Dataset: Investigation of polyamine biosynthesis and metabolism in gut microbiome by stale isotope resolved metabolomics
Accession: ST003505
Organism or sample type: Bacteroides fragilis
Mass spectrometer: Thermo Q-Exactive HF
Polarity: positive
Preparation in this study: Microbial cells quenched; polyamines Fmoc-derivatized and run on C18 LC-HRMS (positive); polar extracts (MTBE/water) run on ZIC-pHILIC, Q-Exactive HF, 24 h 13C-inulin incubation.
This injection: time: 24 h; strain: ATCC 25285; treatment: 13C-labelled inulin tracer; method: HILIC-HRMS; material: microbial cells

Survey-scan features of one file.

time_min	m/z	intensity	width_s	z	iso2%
20.76	114.092	4.3e5	1	-	-
20.76	86.097	3.6e5	8	-	-
20.76	103.123	3.4e5	3	-	-
20.76	130.159	3.3e5	30	-	-
20.79	74.097	5.5e5	6	-	-
20.80	101.080	3.8e5	1	-	-
20.80	74.097	5.1e5	1	-	-
20.81	103.123	3.3e5	3	-	-
20.82	59.061	1.5e6	2	-	-
20.82	130.098	4.0e5	6	-	-
20.83	103.123	3.3e5	6	-	-
20.85	86.097	3.5e5	2	-	-
20.86	59.061	1.4e6	5	-	-
20.86	101.080	3.8e5	2	1	-
20.87	74.097	5.4e5	3	-	-
20.87	89.080	2.8e5	1	-	-
20.87	114.092	4.2e5	8	-	-
20.89	74.097	5.3e5	2	-	-
20.89	86.097	3.0e5	3	-	-
20.90	130.098	3.2e5	2	-	-
20.91	74.097	5.1e5	1	-	-
20.91	62.982	2.6e5	1	-	-
20.93	114.092	4.1e5	4	-	-
20.93	130.098	3.2e5	3	-	-
20.93	103.123	2.7e5	6	-	-
20.94	74.097	5.2e5	2	-	-
20.94	86.097	2.9e5	5	-	-
20.95	59.061	1.3e6	3	-	-
20.98	64.016	3.1e5	6	1	-
20.98	234.077	5.2e5	32	-	-
20.98	62.982	6.1e5	1	-	-
20.98	74.097	5.6e5	4	-	-
20.98	130.098	3.0e5	2	-	-
20.99	101.080	3.7e5	1	-	-
21.00	168.946	1.1e6	4	1	1
21.00	62.982	8.5e5	2	-	-
21.00	234.918	4.4e5	8	1	-
21.00	64.016	3.5e5	2	-	-
21.00	130.098	3.0e5	1	-	-
21.00	114.092	3.8e5	1	-	-
21.00	89.079	2.5e5	1	-	-
